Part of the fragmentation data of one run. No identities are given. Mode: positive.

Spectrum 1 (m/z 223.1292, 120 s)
dominant: 182.955 97.970 141.959 98.971 189.048 182.904 207.056
intermediate: 139.111

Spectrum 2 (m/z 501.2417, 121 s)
dominant: 325.071 185.080 188.061 226.863 227.007 139.043 361.021 489.276 263.981 397.942 242.977 219.930 396.934 137.853 499.079 204.908 323.223 362.891 145.047 237.938 336.928
intermediate: 340.216 332.323 225.107 205.901

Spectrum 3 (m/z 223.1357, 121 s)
dominant: 131.987 176.050 134.950 161.097 161.974
intermediate: 207.136

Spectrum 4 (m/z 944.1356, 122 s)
dominant: 884.052 559.534 632.940 791.480 944.144 851.658 853.413 598.872 223.099 358.085 606.890 814.021 213.087 430.970 496.805 531.275 347.026 821.807 786.751 846.851 646.565 681.993 608.970
intermediate: 513.154 789.953 835.044 628.318 644.983

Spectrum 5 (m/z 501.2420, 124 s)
dominant: 407.036 345.078 499.176 323.215 292.022 422.223 192.122 380.981 433.995 454.779 329.236 392.897 138.056 320.976 413.247 495.466 379.460 421.197
intermediate: 409.038 466.882 298.984 415.276 433.949 498.603 499.229 387.108

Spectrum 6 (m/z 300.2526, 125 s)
dominant: 268.068 257.253 251.093 127.016
intermediate: 298.136 164.982 277.079 281.098 137.057 283.154 239.062 259.003 259.064 281.248 260.054 272.957 235.024 266.197 117.994 285.284 298.345 238.893 283.179 256.030 261.060 268.106

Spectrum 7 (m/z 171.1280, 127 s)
dominant: 147.036 154.968 132.000 111.015 108.016 123.071 130.012 110.975 111.124 141.052 152.081 128.945 169.042 169.081 128.989 150.014
intermediate: 131.969 140.164 169.190 156.871 119.084

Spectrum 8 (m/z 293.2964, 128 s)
dominant: 160.133
intermediate: 273.211 258.053
minor: 136.076 134.957 181.046 274.224 158.115 161.142 235.040 244.985 128.059 139.036 157.096 233.064 115.967 173.053 102.092

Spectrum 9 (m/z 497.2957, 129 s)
dominant: 147.077 158.967 356.735 470.954 424.180 153.064 281.092 276.103 185.082 369.142 459.029 267.071 305.209
intermediate: 221.965 480.145 326.781 406.206 282.903

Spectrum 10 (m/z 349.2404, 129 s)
dominant: 185.078
intermediate: 138.033 290.969 131.001 230.978 304.897 305.091 126.029 153.055 154.062 185.852 268.866 285.069 347.096 186.087 288.953 133.089 310.096 333.016 347.177 315.682 296.888 151.045 237.110 152.076 347.202 222.048 261.900

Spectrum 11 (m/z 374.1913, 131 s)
dominant: 273.062 337.216 267.843 362.115 226.051 357.171 227.871 335.184 137.055
intermediate: 131.962 275.828 313.082

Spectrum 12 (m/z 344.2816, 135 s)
dominant: 185.080
intermediate: 153.048 154.057 327.194 183.098 283.080 211.069 163.074 329.153 329.207 150.856 239.020 311.141 327.229 110.038 265.980
minor: 265.169 286.038 184.012 291.917 119.082

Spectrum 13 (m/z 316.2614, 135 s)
dominant: 263.085 215.026 133.029 220.090 239.102 197.077 274.069 236.102 159.113 194.049 227.096 223.096 148.056 313.332 266.074
intermediate: 176.862 184.944 185.082 156.005 195.126 209.068 225.895 237.039 107.048 209.087 273.039 139.035 243.054

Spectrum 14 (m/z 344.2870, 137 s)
dominant: 185.083
intermediate: 327.200 321.072 162.068 283.164 154.058 178.121 296.933 181.065 189.048 140.044 237.109 153.048 328.207 145.153 163.073
minor: 190.083 304.855 325.085 183.119 152.833

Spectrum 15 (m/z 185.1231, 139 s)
dominant: 141.957 169.089 157.021
intermediate: 97.967 135.045 143.956 166.031 183.041 113.960 145.952 147.077 170.066 145.969 142.017

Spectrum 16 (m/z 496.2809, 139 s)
dominant: 227.095 185.079 154.058 153.054 209.077
intermediate: 310.050 97.035 347.136 210.082 184.063 184.860 170.050 317.121 320.944 228.105 299.116 453.973 206.784 221.073 239.096 281.099 133.050 316.917 441.806 442.049 413.250 451.877 253.102

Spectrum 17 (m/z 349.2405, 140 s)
dominant: 185.080 142.121 153.053 155.039 276.106 257.104 160.948 125.058 149.065 207.102 311.123 211.078 212.074 267.058 154.065
intermediate: 229.125 315.823 313.004 312.033 330.182 135.073 344.276 257.937 188.225 169.032 309.087 294.080 336.270

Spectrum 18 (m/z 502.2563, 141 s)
dominant: 301.089 199.093 286.142 427.354 245.920 301.186 379.018 243.045 307.096 317.094 349.175 452.135 269.957 384.898 456.206 245.131 423.762 258.056
intermediate: 278.060

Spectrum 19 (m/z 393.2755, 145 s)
dominant: 310.085 262.918 308.234 209.068 387.056 155.069 286.937 181.081 168.071 292.019 377.346 211.822 251.071 264.864 139.047 304.976 149.026 357.133 370.252 252.896 391.147 308.909 268.122 322.157 210.942 279.851 391.273 390.962

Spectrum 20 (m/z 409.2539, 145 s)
dominant: 194.060 366.021 321.200 304.084 248.761 310.029 278.100 364.766 370.278 210.957 362.000 244.832 369.402 370.194 181.062 241.147 342.978 223.021 250.069 274.887 324.224 279.113 323.226
intermediate: 224.000 182.818

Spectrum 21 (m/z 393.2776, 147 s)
dominant: 94.111 391.155 370.083 317.059 167.036 185.974 373.010 181.054 261.175 361.190 149.021 357.219 325.031 336.179 136.071 210.148
intermediate: 280.151 302.853 273.141

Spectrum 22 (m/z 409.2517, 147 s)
dominant: 161.102 179.070 279.130 379.037 279.040 251.130 384.005 248.837 258.891 347.040 384.219 121.031 143.952 210.264 324.221 246.076 236.889 350.265
intermediate: 314.820 245.125 349.335 280.128 393.129

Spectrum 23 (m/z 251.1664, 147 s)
dominant: 207.064 210.960 110.985 193.121 232.068 135.000 178.921 196.061
intermediate: 229.116 235.107

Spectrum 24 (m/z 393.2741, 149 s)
dominant: 160.012 347.114 350.019 376.709 199.029 375.987 181.046 174.893 382.174 300.017 311.169 328.405 195.057 256.084 377.327
intermediate: 335.873 255.164 353.187

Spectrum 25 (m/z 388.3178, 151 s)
dominant: 371.226
intermediate: 207.139 174.115 289.972 283.023 283.181 258.126 163.109
minor: 149.104 372.232 132.012 161.089 197.219 133.087 228.120 221.144 386.227 151.040 265.172 251.049 373.233 203.188 370.217 258.081 169.939 386.133 207.047 352.122

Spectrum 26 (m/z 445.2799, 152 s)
dominant: 265.142
minor: 229.951 247.131 189.135 143.086 341.995 266.143 141.072 377.080 218.130 217.123 402.193 177.047 361.974 386.212 219.139 367.161 199.110 133.066 161.089 426.363 433.746 184.082 283.150 209.091 264.832 248.139 176.851

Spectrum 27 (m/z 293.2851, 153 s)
dominant: 264.104 273.218 91.017 160.134 227.937 179.065 274.224 277.105 291.176 249.120 170.952 142.129 234.092 139.945 207.979 209.944 215.978 291.221 200.069 291.081 275.052 223.935 164.984 225.074 252.969
intermediate: 103.055 252.138

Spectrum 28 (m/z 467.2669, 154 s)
dominant: 257.912 392.983 411.368 443.289 301.059 123.045 309.721 421.169 281.118 393.129 335.166 297.104 364.998 384.879 237.134 449.190
intermediate: 183.092 261.034 375.085 462.254 208.051 310.145 429.265 461.727 365.991 168.929 465.146 465.730

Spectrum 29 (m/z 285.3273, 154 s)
dominant: 283.149
intermediate: 263.031 129.965 261.713 201.117 225.086 218.066 266.226 216.028 131.106 211.096 242.075 111.078 213.180 145.124 227.069 151.152 103.057 240.249 251.088 104.080 283.194 191.998 201.174 283.234 252.071 167.061
minor: 213.049

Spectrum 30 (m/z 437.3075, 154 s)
dominant: 435.227 435.242 101.951 175.059 388.452 411.990 253.144 347.153 396.455 432.810 282.127 324.203 386.701 239.069 253.169 281.956 435.152 377.304 434.111 398.232
intermediate: 434.198 423.324 240.971 219.098 213.884 386.040 435.775 204.177

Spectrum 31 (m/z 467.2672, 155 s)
dominant: 186.142 404.051 440.060 380.768 339.196 342.223 350.139 291.081 335.946 295.987
intermediate: 383.226 189.908 309.147 434.812 182.041 371.041 351.761 377.942 319.111 443.251

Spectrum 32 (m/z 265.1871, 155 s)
dominant: 227.070 151.150 219.063 172.988 174.967 263.135 240.070 208.097 177.002 193.089
intermediate: 123.120 210.128 237.030 248.247 225.919 242.087 144.062 161.092 167.105 135.004 229.110 229.843

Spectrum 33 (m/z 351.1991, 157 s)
dominant: 280.992 331.304 297.111 349.202 317.680 307.055 349.182 349.235 313.103 110.044
intermediate: 180.089

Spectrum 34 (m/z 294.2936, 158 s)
dominant: 160.133 177.988 250.079 275.141 235.055 164.078 279.226
intermediate: 123.120 107.867 211.079 263.945 211.982 111.120 102.094 151.035 291.047 142.129 133.050 169.141 292.111 249.041
minor: 250.151

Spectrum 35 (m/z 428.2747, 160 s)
dominant: 244.098 184.088 374.927 214.111 184.066 426.270 97.023 386.928 387.171 124.999 286.004 394.089 425.743 195.029 192.928 415.264 120.063 426.174 407.049
intermediate: 408.789 413.211 372.365 426.376 410.207

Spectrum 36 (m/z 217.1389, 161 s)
dominant: 174.996 167.031 192.997 140.912 167.077 118.068 200.932 199.099
intermediate: 103.948 200.224

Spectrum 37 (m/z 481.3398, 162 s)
dominant: 315.364 105.077 315.123 267.123 137.072 293.173 422.923 458.168 187.034 224.081 136.030 208.950 317.137 391.049 319.182 459.221 391.120 237.094
intermediate: 228.978 163.078 209.091 265.081 267.149 461.206 233.058 392.112 464.155 470.734

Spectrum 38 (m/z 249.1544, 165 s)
dominant: 206.049 125.062 116.063 172.052 122.957 177.079 118.044 175.046 201.053 195.095 145.067 229.204 115.956 144.059 173.063 212.179 233.079 231.100 128.982 187.078 115.051 129.075 219.169 208.177 211.131 213.110 211.009 240.239

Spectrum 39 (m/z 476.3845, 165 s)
dominant: 459.282
intermediate: 460.282 307.159 129.960 389.147 265.168 221.153 348.963 371.229 310.089 279.167 248.906 140.025 133.086 195.124 280.178 287.109 177.116 416.250 443.658 233.073 306.083 221.127 267.169 353.214 425.103
minor: 179.089 270.088

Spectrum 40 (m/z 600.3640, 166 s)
dominant: 249.111 250.121 205.085
intermediate: 365.188 267.119 445.126 549.123 172.054 332.116 368.065 239.127 130.040 257.133 597.188 598.297 217.085 265.111 219.087 133.061 204.080 251.115 193.130 268.129 458.062 496.552 252.128 411.780 499.190

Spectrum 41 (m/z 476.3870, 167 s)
dominant: 459.279
intermediate: 112.990 199.973 211.079 80.059 268.175 280.140 312.107 371.233 309.192 124.040 205.048 460.285 105.036 177.113 133.084 363.160 379.026 323.183 298.162 463.829 445.084 236.148 339.178 351.145 237.085 449.106 208.263

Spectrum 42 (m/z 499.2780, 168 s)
dominant: 475.322 263.057 497.253 249.013 312.097 489.276 145.052 400.821 413.158 267.156 311.106 381.098 125.055 177.988 249.110 151.038 231.103 371.222 383.199 277.089 313.078 385.149 369.368 496.229
intermediate: 497.200 324.128 398.351 381.238

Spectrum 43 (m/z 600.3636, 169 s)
dominant: 249.112 145.071 324.064
intermediate: 417.156 460.172 181.025 267.117 310.044 181.052 250.107 331.044 250.057 200.914 239.056 339.218 443.025 161.094 538.081 557.187 238.094 545.194 225.077 263.106 314.986 429.183 480.089 531.215 232.099

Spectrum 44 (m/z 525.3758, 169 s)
dominant: 219.104 181.050 343.112
intermediate: 522.250 317.010 174.073 428.857 331.116 200.061 216.019 430.160 359.103 519.430 435.119 161.087 429.158 471.192 349.038 349.953 159.080 189.092 422.841 454.075 185.077 220.101 281.128 455.009 237.104

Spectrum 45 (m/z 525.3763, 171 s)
dominant: 130.894 267.159 338.043 375.008 191.103 483.347 343.108 366.944 371.091 136.106 246.148 283.087 323.001 150.195 181.050 243.020 280.085 141.068 174.068 220.243 266.162 351.940 354.873 375.150 480.481 131.090 251.131 410.283

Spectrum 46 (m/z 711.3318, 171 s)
dominant: 593.992 551.107 590.114 579.033 279.170 425.168 147.051 341.131 469.030 368.997 376.184 517.074 568.888 257.130 544.131 586.590 616.131 634.283 249.107 381.234 521.055
intermediate: 297.939 537.213 344.066 621.140 435.057

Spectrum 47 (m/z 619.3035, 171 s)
dominant: 297.846 529.121 577.138 326.821 394.808 227.126 348.031 608.214 199.973 348.139 214.976 241.976 457.879 617.164 197.930
intermediate: 314.990 362.168 138.841 319.054 568.280 157.051 505.944 367.020 509.095 422.837 530.981 389.092
minor: 192.034

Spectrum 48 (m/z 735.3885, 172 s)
dominant: 175.030 153.020 202.053 487.033
intermediate: 291.013 385.124 399.138 389.129 167.952 181.044 246.029 635.767 351.082 368.015 540.127 675.145 416.019 687.972 427.132 472.930 430.998 425.131 457.189 234.777 350.109 639.254 721.703 710.191

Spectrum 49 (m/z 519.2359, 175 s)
dominant: 321.957 365.108 426.059 455.939 282.993 295.047 358.123 362.160 167.066 392.041 307.044 439.877 195.035 353.177 471.027 223.057 505.340 142.027 475.547
intermediate: 504.307 465.151 417.928 130.167 465.966 517.133 455.905

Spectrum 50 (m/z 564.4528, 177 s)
dominant: 547.329
intermediate: 353.222 548.350 108.033 289.918 308.165 458.556 332.918 502.784 244.067 136.997 428.124 266.168 325.197 313.097 539.106 336.242 387.135 310.980 549.353 221.133 389.119 187.980 505.130 177.100 487.727
minor: 247.095 333.187

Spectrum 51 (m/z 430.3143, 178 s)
dominant: 216.122 172.075 102.089 159.065 163.999 82.082 311.054 391.219 423.054 163.053 339.083 271.051 406.274 195.079 387.140 357.382 428.334 150.097 271.155 305.328 353.203 164.020 339.215 264.062
intermediate: 331.801 372.116 427.256 405.220

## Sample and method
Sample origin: Homo sapiens
Mass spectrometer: maXis
Study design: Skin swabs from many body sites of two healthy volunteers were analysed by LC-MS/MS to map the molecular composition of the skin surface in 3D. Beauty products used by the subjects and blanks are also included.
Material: skin swab
Extract: ethanol-water (1:1)
Method: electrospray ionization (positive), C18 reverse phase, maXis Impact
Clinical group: healthy
Project: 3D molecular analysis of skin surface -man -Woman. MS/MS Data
